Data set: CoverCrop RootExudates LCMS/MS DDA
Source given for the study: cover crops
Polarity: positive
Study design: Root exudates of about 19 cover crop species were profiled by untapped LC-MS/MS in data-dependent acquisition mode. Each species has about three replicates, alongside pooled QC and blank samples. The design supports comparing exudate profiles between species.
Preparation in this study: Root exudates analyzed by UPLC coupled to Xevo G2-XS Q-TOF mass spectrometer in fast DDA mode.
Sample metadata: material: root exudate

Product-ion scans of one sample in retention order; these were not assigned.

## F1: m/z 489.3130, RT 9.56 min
- vs, > 70 %: 341.2116, 367.0965, 408.1333
- s, 30–70 %: 96.0802, 117.0919, 195.0752, 226.9781, 366.1032, 366.1458, 407.1475, 418.2436, 456.9439, 460.4591, 471.3188, 471.3657

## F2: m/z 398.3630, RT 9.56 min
- vs, > 70 %: 357.1487
- m, 10–30 %: 358.1477
- w, ≤ 10 %: 79.0553, 122.0350, 128.1467, 132.9597, 135.1246, 146.1255, 162.0977, 177.1347, 187.1425, 201.1720, 219.1367, 219.1785, 245.1592, 247.1707, 270.1587, 279.1914, 299.3570, 358.1677, 359.2227, 376.6701

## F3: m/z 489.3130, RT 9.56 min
- vs, > 70 %: 366.1054
- s, 30–70 %: 251.1161, 254.0775, 296.3227, 299.7827, 327.1186, 339.0746, 367.1044, 368.2348, 377.2523, 408.1233, 422.3268
- m, 10–30 %: 117.0948, 124.1244, 196.1668, 291.2024, 365.0973, 407.1825, 408.1545, 410.2935, 455.6893, 483.9865

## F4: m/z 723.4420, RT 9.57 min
- vs, > 70 %: 388.2018, 499.6767, 659.0793, 665.4471
- s, 30–70 %: 214.1152, 228.2030, 316.1899, 333.2069, 340.0523, 357.1504, 368.1241, 375.1012, 388.0854, 553.3811, 582.2690, 615.9942, 642.2548, 643.1801, 645.7657, 665.4183, 706.4829, 721.3923

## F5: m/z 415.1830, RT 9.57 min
- vs, > 70 %: 89.0583
- s, 30–70 %: 375.2364

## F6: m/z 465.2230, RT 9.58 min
- vs, > 70 %: 365.7043, 447.2826
- s, 30–70 %: 112.1082, 215.1487, 253.2392, 349.2000, 382.0754, 434.2509
- m, 10–30 %: 105.0748, 159.0797, 177.1111, 187.1167, 211.0928, 238.0813, 294.2355, 318.0818, 326.1768, 338.9289, 352.3239, 397.2204, 402.3035, 432.2526

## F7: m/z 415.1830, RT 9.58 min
- vs, > 70 %: 211.0950, 243.9953, 334.8459
- s, 30–70 %: 79.0615, 89.0613, 93.0297, 123.0477, 217.1301, 252.1287, 257.1237, 259.7898, 270.1699, 333.3419, 357.1292, 358.1541, 379.2967, 399.3002

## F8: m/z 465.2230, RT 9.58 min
- vs, > 70 %: 118.0976, 194.1341, 210.0849, 384.3290
- s, 30–70 %: 117.0920, 148.1140, 247.0686, 248.1520, 259.1797, 338.2041, 347.2666, 349.7065, 377.0270, 383.1051, 383.1465, 383.1931, 401.0142, 402.2207, 412.0703, 432.2722, 432.7690, 437.2744

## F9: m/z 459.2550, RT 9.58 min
- vs, > 70 %: 459.2611
- s, 30–70 %: 89.0585, 133.0916, 364.1559
- m, 10–30 %: 90.0624, 125.0474, 131.0724, 133.1062, 136.0822, 177.1117, 237.1401, 260.1385, 270.1280, 307.1700, 310.1708, 335.2363, 376.1817, 378.2014, 378.2996, 386.1305, 418.2093, 441.2129

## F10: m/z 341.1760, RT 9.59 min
- vs, > 70 %: 233.0708, 235.1500
- s, 30–70 %: 171.0833, 205.0972, 207.1149, 249.1132
- m, 10–30 %: 129.0710, 161.0672, 179.0869, 183.0790, 189.0363, 193.1065, 227.1028, 253.1656, 259.0885, 263.1416, 271.1316, 271.1408, 277.0948, 281.1471, 319.1909, 321.1176

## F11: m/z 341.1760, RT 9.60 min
- vs, > 70 %: 233.0704
- s, 30–70 %: 143.0874, 189.0410, 193.1014, 207.1159, 207.1257, 227.1043, 235.1505, 253.1587, 271.1285, 277.0989
- m, 10–30 %: 129.0711, 145.0131, 155.0890, 157.1082, 169.1046, 183.0786, 209.1349, 249.1172, 249.1332, 277.1078, 297.6974

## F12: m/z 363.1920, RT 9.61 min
- vs, > 70 %: 277.0997, 293.1414, 319.7066, 341.2184
- s, 30–70 %: 174.0701, 189.0392, 189.0497, 198.0444, 205.0934, 227.1079, 230.0632, 233.0677, 233.0800, 249.1176, 271.1272, 281.1517, 286.2339, 302.2563, 305.2041, 321.1199, 341.2019, 341.7143
